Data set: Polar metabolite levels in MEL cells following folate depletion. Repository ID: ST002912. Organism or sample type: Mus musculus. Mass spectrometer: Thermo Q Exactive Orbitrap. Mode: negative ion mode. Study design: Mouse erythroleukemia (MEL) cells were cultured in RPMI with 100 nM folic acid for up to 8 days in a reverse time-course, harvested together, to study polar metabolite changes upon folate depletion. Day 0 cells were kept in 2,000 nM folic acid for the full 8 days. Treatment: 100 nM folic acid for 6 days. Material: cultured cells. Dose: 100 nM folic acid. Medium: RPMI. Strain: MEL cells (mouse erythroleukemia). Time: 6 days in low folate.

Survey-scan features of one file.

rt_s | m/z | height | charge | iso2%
354 | 162.013 | 2.6e4 | - | -
354 | 294.010 | 2.5e4 | - | -
356 | 125.047 | 3.9e5 | - | -
356 | 210.983 | 2.0e5 | - | -
356 | 133.032 | 3.9e4 | - | -
356 | 191.009 | 3.2e4 | - | -
356 | 241.145 | 2.9e4 | - | -
356 | 167.108 | 2.7e4 | - | -
357 | 129.039 | 1.3e5 | - | -
357 | 257.240 | 3.3e4 | - | -
357 | 255.226 | 2.8e4 | - | -
359 | 150.002 | 3.9e4 | - | -
359 | 263.130 | 2.7e4 | - | -
359 | 220.179 | 2.6e4 | - | -
359 | 234.150 | 2.4e4 | - | -
359 | 491.771 | 2.4e4 | - | -
360 | 121.032 | 7.6e4 | - | -
360 | 191.030 | 5.2e4 | - | -
362 | 130.083 | 1.4e5 | - | -
362 | 334.079 | 5.3e4 | - | -
362 | 396.350 | 4.6e4 | - | -
362 | 170.102 | 4.2e4 | - | -
362 | 216.020 | 3.6e4 | - | -
362 | 385.094 | 3.0e4 | - | -
363 | 130.082 | 1.6e5 | - | -
363 | 232.047 | 1.1e5 | - | -
363 | 267.074 | 7.3e4 | - | -
363 | 130.138 | 4.4e4 | - | -
364 | 130.128 | 5.0e4 | - | -
364 | 191.108 | 4.4e4 | - | -
364 | 322.115 | 3.3e4 | - | -
364 | 139.976 | 3.0e4 | - | -
364 | 197.083 | 2.9e4 | - | -
364 | 275.003 | 2.7e4 | - | -
366 | 142.015 | 9.6e4 | - | -
366 | 150.018 | 4.3e4 | - | -
367 | 217.036 | 1.2e5 | - | -
367 | 352.090 | 8.2e4 | - | -
367 | 274.982 | 3.0e4 | - | -
369 | 213.002 | 1.5e5 | - | -
